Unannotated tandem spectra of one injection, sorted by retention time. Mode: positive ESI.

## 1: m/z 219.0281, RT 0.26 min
219.026=1000
147.015=177
126.053=160
203.050=136
175.982=133
173.029=119
158.033=116
150.977=105
90.978=82
84.080=75
177.055=75
184.056=75
190.991=71
176.974=68

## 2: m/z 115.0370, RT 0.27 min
115.036=1000
86.063=17

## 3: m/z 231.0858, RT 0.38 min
231.087=1000
100.078=150
132.101=96
177.007=89
164.992=85
185.061=83
100.042=73
184.969=73
154.085=64
110.057=60
165.990=58
219.040=58
212.135=56
214.107=56

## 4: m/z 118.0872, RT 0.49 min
118.086=1000
98.975=333

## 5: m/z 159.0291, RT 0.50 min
159.031=1000
114.966=226
131.972=134
141.960=129
113.968=123
115.978=100
106.994=86
140.004=71
86.097=69
101.000=69
136.956=63
152.969=63
139.084=60
74.951=57

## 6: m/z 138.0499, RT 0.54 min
138.054=1000
134.996=438
121.040=413
97.991=306
127.032=256
98.977=240
120.994=215
95.976=157

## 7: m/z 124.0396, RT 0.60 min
124.041=1000
84.958=38

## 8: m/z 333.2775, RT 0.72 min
333.280=1000
331.258=460
155.084=208
101.070=190
109.105=190
316.105=166
113.979=142
184.075=142
312.975=137
170.068=133
331.048=133
136.121=128
209.033=128
229.119=128

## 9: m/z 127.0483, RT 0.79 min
127.052=1000
84.958=229
102.967=127
93.021=99

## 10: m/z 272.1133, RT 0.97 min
272.114=1000
159.030=119
237.066=60
192.979=59
131.976=51
238.142=49
220.958=46
226.064=44
210.931=40
246.988=40
269.122=38
198.975=35
233.043=35
170.977=33

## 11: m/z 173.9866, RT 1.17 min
173.987=1000
155.975=410
142.957=221
151.016=221
168.980=194
148.008=162
85.961=149
144.007=149
163.056=149
118.089=140
150.971=135
130.063=126
170.977=126
147.006=122

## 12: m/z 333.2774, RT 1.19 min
333.277=1000
331.260=443
134.104=153
172.050=98
86.096=96
166.091=88
227.070=88
129.067=86
246.071=86
168.024=80
247.188=80
174.084=73
245.073=73
138.996=67

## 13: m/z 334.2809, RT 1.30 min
332.269=1000
228.053=793
284.035=655
131.100=638
157.102=586
201.132=569
189.167=552
121.106=517
303.074=517
271.942=500
225.046=483
275.080=483
123.118=466
239.017=466

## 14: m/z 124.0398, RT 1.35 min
124.041=1000
84.962=213
80.046=34

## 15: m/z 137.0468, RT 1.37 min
137.048=1000
105.059=56
131.000=51
109.060=37

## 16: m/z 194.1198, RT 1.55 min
194.120=1000
135.044=196
166.071=96
136.048=94
79.021=81
132.959=73
174.997=69
160.026=52
176.977=52
177.104=52
191.022=50
145.025=46
116.986=44
140.107=40

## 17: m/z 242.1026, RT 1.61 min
242.099=1000
127.050=829
233.127=137
117.050=122
200.968=119
152.074=116
189.008=113
209.866=107
81.033=101
84.080=98
184.079=91
147.970=73
170.971=73
227.050=73

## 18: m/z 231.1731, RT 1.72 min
86.095=1000
231.173=524
160.048=179
114.091=173
198.132=163
214.109=117
196.103=114
221.078=114
91.057=94
97.989=94
195.087=91
84.043=88
129.097=88
185.097=85

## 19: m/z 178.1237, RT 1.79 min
178.126=1000
119.045=254
131.008=194
100.077=129
145.029=111
113.964=86
104.054=82
116.992=82
118.874=79
97.070=72
112.986=72
159.024=72
101.109=68
167.049=65

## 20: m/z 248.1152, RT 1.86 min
248.114=1000
136.080=319
86.094=292
230.105=203
205.025=150
111.979=128
128.033=124
226.125=119
198.062=115
229.103=115
140.068=111
185.050=102
118.092=97
149.015=97

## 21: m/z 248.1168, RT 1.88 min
248.118=1000
184.097=273
202.076=214
124.089=198
155.073=172
217.099=168
234.099=168
136.072=164
231.075=151
159.087=139
219.100=134
231.116=130
157.080=122
178.061=118

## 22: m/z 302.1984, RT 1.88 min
302.195=1000
102.091=829
187.108=306
293.182=221
216.072=207
295.189=189
125.073=167
88.040=162
241.077=158
128.099=153
199.088=149
256.091=144
136.053=140
161.052=140

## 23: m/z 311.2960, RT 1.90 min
294.136=1000
311.298=854
247.244=385
265.247=283
248.130=249
256.088=239
291.183=224
81.069=219
248.247=210
196.070=205
166.090=190
309.138=185
149.128=181
97.102=176

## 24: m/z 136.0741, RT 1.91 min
136.073=1000
124.060=45
99.980=43
125.002=41
93.071=40
133.028=39
131.976=15

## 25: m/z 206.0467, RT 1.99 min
206.049=1000
178.049=338
177.971=133
183.060=122
113.059=118
174.053=99
202.139=91
146.062=87
169.072=68
188.072=57
158.973=49

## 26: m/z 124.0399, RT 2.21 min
124.041=1000
113.969=111
84.954=53

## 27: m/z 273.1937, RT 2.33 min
273.196=1000
160.109=228
214.145=154
168.140=92
236.093=69
86.096=65
257.088=56
130.085=49
192.147=45
256.162=44
161.066=40
256.129=37
126.033=35
247.102=35

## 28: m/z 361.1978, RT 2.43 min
361.196=1000
186.117=381
245.128=279
283.183=237
359.238=233
225.155=219
132.105=209
183.113=200
200.128=200
221.145=200
341.213=191
116.067=186
217.131=177
215.142=172

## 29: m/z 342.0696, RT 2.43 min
246.047=1000
306.048=895
258.044=601
247.048=596
294.045=482
308.047=261
209.133=257
232.030=220
295.056=211
276.130=197
279.009=188
309.146=183
116.067=179
263.043=165

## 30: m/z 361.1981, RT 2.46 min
361.198=1000
86.097=273
243.138=244
140.108=233
232.119=220
116.073=213
245.126=184
339.073=182
182.120=179
359.227=164
233.126=135
359.119=117
359.157=117
339.225=114

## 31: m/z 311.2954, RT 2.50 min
311.296=1000
265.252=379
266.257=331
247.242=302
309.188=294
125.135=226
83.091=222
121.101=222
135.119=210
245.229=202
97.101=190
145.124=190
226.101=181
285.278=161

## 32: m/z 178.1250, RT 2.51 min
178.125=1000
131.096=151
167.059=147
173.007=120
157.065=97
108.085=94
119.053=94
92.967=84
115.039=84
135.091=74
137.058=70
161.106=67
130.999=60

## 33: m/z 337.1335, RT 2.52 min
219.144=1000
335.164=904
191.147=863
335.111=863
149.061=795
237.153=795
86.098=671
318.122=671
116.069=630
262.998=630
157.082=603
329.302=575
226.054=534
275.074=507

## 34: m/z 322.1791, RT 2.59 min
116.076=1000
294.178=800
269.198=785
312.695=692
138.092=616
136.084=585
175.193=523
214.134=523
149.013=477
132.072=462
306.145=462
118.068=446
151.131=446
190.071=446

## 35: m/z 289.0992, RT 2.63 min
289.097=1000
116.071=125
193.139=112
287.161=92
145.052=88
96.086=78
243.095=76
86.095=75
287.197=73
126.869=54
184.168=51
160.097=49
157.080=48
217.072=48

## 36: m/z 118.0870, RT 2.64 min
118.087=1000
117.023=109

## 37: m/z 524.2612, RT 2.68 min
524.266=1000
409.201=148
208.098=143
381.214=139
363.190=80
488.236=76
521.290=73
226.110=72
345.181=71
391.193=67
263.150=63
269.144=63
338.175=62
339.222=62

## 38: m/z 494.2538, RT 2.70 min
494.254=1000
345.185=197
120.080=148
116.073=135
440.219=133
325.160=122
178.087=113
379.188=109
196.099=95
476.219=90
201.131=87
492.265=87
333.172=86
214.109=76

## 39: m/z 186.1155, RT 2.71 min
186.113=1000
140.108=297
168.101=127
117.938=124
93.054=112
163.023=96
142.049=93
135.999=81
139.105=77
159.974=73
141.957=58

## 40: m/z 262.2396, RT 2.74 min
262.241=1000
102.039=84
158.061=65
223.050=65
182.097=59
256.119=59
141.124=57
249.101=57
167.030=55
236.061=53
193.141=51
201.130=51
170.974=49
195.036=49

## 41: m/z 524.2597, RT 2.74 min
524.261=1000
521.256=471
244.117=343
226.112=284
213.124=245
178.092=234
363.188=230
208.095=187
116.070=183
439.193=183
498.503=179
225.129=175
391.185=167
522.245=167

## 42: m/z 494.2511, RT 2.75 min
494.256=1000
214.107=204
178.091=174
440.219=174
263.137=172
247.147=151
353.115=141
345.175=119
379.184=117
196.097=115
136.077=110
116.072=106
216.135=98
383.832=98

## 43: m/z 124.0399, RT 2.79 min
124.040=1000
123.053=187
124.085=118

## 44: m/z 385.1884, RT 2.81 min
385.188=1000
123.055=570
263.136=482
155.081=405
268.165=389
383.221=247
333.213=165
295.165=121
347.227=119
383.171=103
104.048=101
227.107=101
352.848=101
364.121=101

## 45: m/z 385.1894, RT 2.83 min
385.189=1000
123.058=331
263.135=259
383.112=220
197.161=184
155.084=177
120.081=167
338.230=167
86.097=151
126.020=144
170.110=131
215.137=121
194.122=118
337.652=115

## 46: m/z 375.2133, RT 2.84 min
375.218=1000
140.105=230
243.137=223
116.068=181
261.157=141
200.127=99
355.207=97
228.124=95
120.080=89
265.261=82
220.084=78
280.185=78
207.153=77
373.253=73

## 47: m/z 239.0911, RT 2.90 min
239.088=1000
125.091=108
115.038=92
95.085=89
207.138=86
229.072=81
166.066=78
116.065=76
194.085=68
203.149=65
187.045=59
221.156=57
86.097=49
131.070=49

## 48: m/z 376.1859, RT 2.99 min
376.190=1000
279.133=275
145.062=89
368.127=82
220.132=74
340.121=67
170.107=66
243.116=62
188.167=61
229.072=61
202.158=59
300.158=59
213.172=58
324.228=58

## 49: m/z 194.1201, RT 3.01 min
194.120=1000
180.062=128
111.998=122
89.061=102
135.119=99
192.129=95
153.981=92
131.053=82
134.976=79
171.097=79
133.077=76
133.102=72
135.052=49

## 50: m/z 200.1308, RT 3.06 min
200.133=1000
116.072=492
181.047=130
124.999=117
131.006=117
195.965=117
192.074=110
112.036=94
176.017=87
149.100=80
155.979=77
163.078=77
197.013=74
166.016=67

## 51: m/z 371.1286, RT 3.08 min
166.088=1000
291.172=709
148.078=588
167.092=236
292.173=211
228.033=152
159.118=141
273.161=141
371.129=128
112.075=108
226.153=106
254.159=101
306.169=97
181.134=95

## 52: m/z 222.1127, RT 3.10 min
222.114=1000
199.040=128
177.017=121
207.138=121
171.981=117
178.110=107
132.046=97
187.028=93
104.054=86
216.979=83
149.014=76
209.090=76
130.999=72
218.085=72

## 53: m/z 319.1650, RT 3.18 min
319.169=1000
303.175=269
222.111=175
120.083=165
271.211=165
301.121=163
303.116=116
131.084=111
182.066=101
299.209=101
302.101=99
211.089=94
277.078=91
84.083=89

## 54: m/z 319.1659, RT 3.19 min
319.170=1000
231.112=179
247.143=162
301.158=157
222.113=139
203.124=134
180.101=131
176.110=106
257.173=104
290.098=101
302.150=99
246.146=88
197.112=86
213.101=86

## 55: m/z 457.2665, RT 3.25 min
342.205=1000
215.137=504
116.071=284
324.197=224
455.193=203
365.139=194
243.131=177
244.106=172
296.204=164
321.135=164
439.184=155
89.064=151
455.233=151
231.100=147

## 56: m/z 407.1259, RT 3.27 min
325.153=1000
202.086=842
326.153=527
388.196=218
340.225=198
146.058=178
402.495=161
166.057=158
387.059=131
274.126=124
309.210=124
340.201=114
159.114=111
213.156=111

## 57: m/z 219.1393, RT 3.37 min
219.141=1000
177.094=171
149.095=87
193.064=62
183.125=60
163.067=52
176.958=52
133.030=50
164.083=50
196.135=50
149.014=48
131.049=47
162.068=47
177.005=45

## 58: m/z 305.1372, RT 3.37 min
305.135=1000
180.098=249
303.173=84
124.076=62
287.206=62
296.169=50
127.114=48
190.128=48
112.119=41
244.138=40
239.094=39
126.096=38
121.067=37
162.092=37

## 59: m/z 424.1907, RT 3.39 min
180.104=1000
303.174=679
304.171=161
424.191=120
124.076=102
122.106=97
121.087=88
181.111=81
213.121=78
422.216=75
120.084=67
299.104=67
162.101=65
422.296=64

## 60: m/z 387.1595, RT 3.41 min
180.104=1000
303.171=276
305.188=267
181.107=100
116.073=64
304.178=57
306.191=43
273.120=42
124.077=39
307.191=38
385.171=38
121.092=27
385.135=22
245.125=20

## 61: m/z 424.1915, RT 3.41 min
180.105=1000
424.188=422
303.172=402
124.075=169
304.171=118
422.288=118
331.220=98
381.222=91
181.108=84
389.024=83
123.116=79
305.178=76
416.203=74
117.076=70

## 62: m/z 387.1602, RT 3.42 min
180.103=1000
305.186=239
303.172=203
306.189=92
385.225=63
124.077=48
273.128=45
304.176=39
181.109=37
213.128=35
138.093=30
387.159=28
162.093=24
385.191=23

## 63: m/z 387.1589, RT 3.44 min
180.104=1000
303.175=229
305.187=202
306.190=93
134.098=90
181.105=63
155.112=43
385.208=43
306.162=39
121.089=37
385.125=34
242.121=32
235.154=30
367.222=30

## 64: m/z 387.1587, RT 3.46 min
180.104=1000
305.191=331
134.099=173
303.172=157
273.124=128
385.228=104
241.119=91
334.124=80
181.106=70
126.093=68
215.184=57
252.197=57
364.652=54
120.078=50

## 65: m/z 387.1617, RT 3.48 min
180.104=1000
305.186=312
181.107=132
303.170=123
134.100=104
116.072=86
385.178=86
273.121=83
306.190=80
371.261=80
385.214=80
274.125=63
351.170=56
237.163=55

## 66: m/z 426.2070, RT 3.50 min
180.103=1000
305.186=387
424.187=116
181.110=100
116.071=64
306.186=59
371.266=47
126.096=44
424.254=40
180.061=39
132.098=34
182.110=34
373.169=34
193.126=33

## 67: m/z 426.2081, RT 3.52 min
180.103=1000
305.189=789
306.192=284
181.106=235
371.254=199
424.184=155
389.279=147
116.073=127
126.089=109
195.120=103
153.072=97
291.201=89
409.230=89
353.246=87

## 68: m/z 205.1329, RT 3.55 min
205.134=1000
178.124=123
179.127=64
163.028=56
146.024=39
199.147=39
187.036=34
139.982=16

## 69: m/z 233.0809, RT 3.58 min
233.079=1000
222.071=196
205.112=182
127.042=133
213.099=116
192.983=107
194.050=107
197.120=107
223.228=93
140.077=80
195.030=76
222.046=71

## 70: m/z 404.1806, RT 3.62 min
404.182=1000
389.268=139
159.121=112
119.087=110
195.132=106
275.218=106
177.129=100
81.070=98
198.139=93
385.127=91
365.104=85
230.125=81
371.247=77
220.041=75

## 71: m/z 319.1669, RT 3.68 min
166.088=1000
148.076=702
319.169=559
301.158=350
194.083=296
291.164=296
149.081=237
273.165=235
134.058=204
195.086=170
167.095=150
126.092=113
120.087=106
302.157=104

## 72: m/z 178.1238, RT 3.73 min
178.126=1000
149.013=161
119.048=148
131.001=135
156.065=135
134.097=117
157.175=117
174.982=99

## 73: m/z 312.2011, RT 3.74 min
196.136=1000
168.141=304
197.136=151
265.251=122
81.069=96
285.272=78
125.138=68
170.145=68
293.179=64
294.696=61
266.257=59
288.139=59
293.212=59
239.185=58

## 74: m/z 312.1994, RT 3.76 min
196.135=1000
168.142=320
247.244=164
265.251=125
225.751=61
113.098=58
197.136=56
310.279=53
163.152=51
181.085=47
298.052=46
264.158=43
264.243=43
219.108=42

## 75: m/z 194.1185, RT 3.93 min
194.121=1000
135.044=278
160.102=100
171.033=100
149.100=85
177.008=75
89.056=71
147.120=68
192.121=50

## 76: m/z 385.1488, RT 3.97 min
385.152=1000
301.159=332
300.117=230
299.110=195
351.233=182
141.080=137
383.136=132
199.145=114
162.076=109
370.207=104
210.097=101
227.129=101
355.224=101
353.209=96

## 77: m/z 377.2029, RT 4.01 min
277.219=1000
295.231=625
278.223=200
161.130=196
345.156=192
147.118=188
358.177=188
163.114=147
348.133=147
375.204=147
330.976=143
173.070=139
173.144=139
250.114=139

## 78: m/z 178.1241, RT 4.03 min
178.126=1000
131.001=212
172.954=125
158.982=117
172.029=91
160.077=69
149.014=65

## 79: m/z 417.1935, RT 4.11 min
319.228=1000
417.194=595
290.102=440
415.233=375
180.103=300
317.209=247
335.219=225
369.225=211
281.125=207
357.198=207
265.064=176
194.085=172
285.186=172
155.108=167

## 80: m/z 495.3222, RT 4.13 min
213.126=1000
312.198=169
178.056=151
184.071=114
116.069=110
437.179=101
156.143=99
196.115=86
314.162=79
493.224=79
250.158=73
282.119=73
355.261=72
311.209=70

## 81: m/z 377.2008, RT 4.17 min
277.218=1000
295.228=772
163.113=448
179.146=417
99.079=343
151.109=308
278.223=293
161.129=249
181.128=230
293.207=230
121.065=209
375.241=146
375.290=146
296.231=137

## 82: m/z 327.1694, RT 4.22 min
327.173=1000
308.198=118
87.045=112
189.082=109
125.086=98
207.121=95
291.192=95
293.174=92
239.142=83
164.121=80
262.095=80
296.142=80
324.226=80
111.083=78

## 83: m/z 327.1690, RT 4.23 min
327.169=1000
325.196=97
179.175=95
325.258=89
202.124=78
124.035=67
245.226=67
201.099=63
109.098=61
297.170=61
202.086=59
246.762=59
229.105=58
242.066=56

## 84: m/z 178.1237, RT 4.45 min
178.126=1000
167.021=224
119.049=130
161.052=89
166.024=49

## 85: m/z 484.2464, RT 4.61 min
359.162=1000
484.241=377
331.168=231
360.166=166
369.244=163
447.272=130
353.244=124
303.169=121
482.247=118
464.272=117
272.149=101
332.174=100
166.086=97
183.120=91

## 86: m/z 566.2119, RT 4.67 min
543.197=1000
445.229=556
427.218=345
544.200=169
463.235=146
545.197=133
409.203=123
525.183=117
446.230=112
526.184=96
428.218=87
447.232=70
563.338=60
371.255=48

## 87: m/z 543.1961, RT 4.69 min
543.196=1000
445.223=554
446.226=414
427.216=396
409.207=324
425.178=302
461.200=248
413.230=225
213.129=194
285.101=176
374.267=176
157.089=171
371.268=171
289.158=167

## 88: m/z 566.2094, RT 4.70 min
543.195=1000
445.227=508
427.216=368
545.207=286
411.221=237
527.201=219
544.198=182
525.179=161
447.243=151
429.231=120
546.204=86
463.245=82
446.232=73
357.179=63

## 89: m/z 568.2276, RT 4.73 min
545.209=1000
527.197=571
411.223=394
429.234=265
447.239=242
546.211=182
528.204=175
543.192=147
393.212=141
412.226=109
465.254=87
509.187=81
448.245=73
491.178=63

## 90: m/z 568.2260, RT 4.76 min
545.211=1000
527.198=559
411.220=436
429.233=336
447.243=276
546.212=219
393.212=204
528.201=134
412.224=107
509.189=98
547.212=93
465.253=81
448.250=63
430.235=57

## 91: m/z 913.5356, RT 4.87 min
407.279=1000
371.261=999
389.271=971
373.274=825
355.265=807
353.247=465
374.274=254
408.282=253
356.264=214
413.262=212
390.274=181
335.237=172
354.252=166
391.273=135

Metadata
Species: Mus musculus
Mass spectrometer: maXis
Study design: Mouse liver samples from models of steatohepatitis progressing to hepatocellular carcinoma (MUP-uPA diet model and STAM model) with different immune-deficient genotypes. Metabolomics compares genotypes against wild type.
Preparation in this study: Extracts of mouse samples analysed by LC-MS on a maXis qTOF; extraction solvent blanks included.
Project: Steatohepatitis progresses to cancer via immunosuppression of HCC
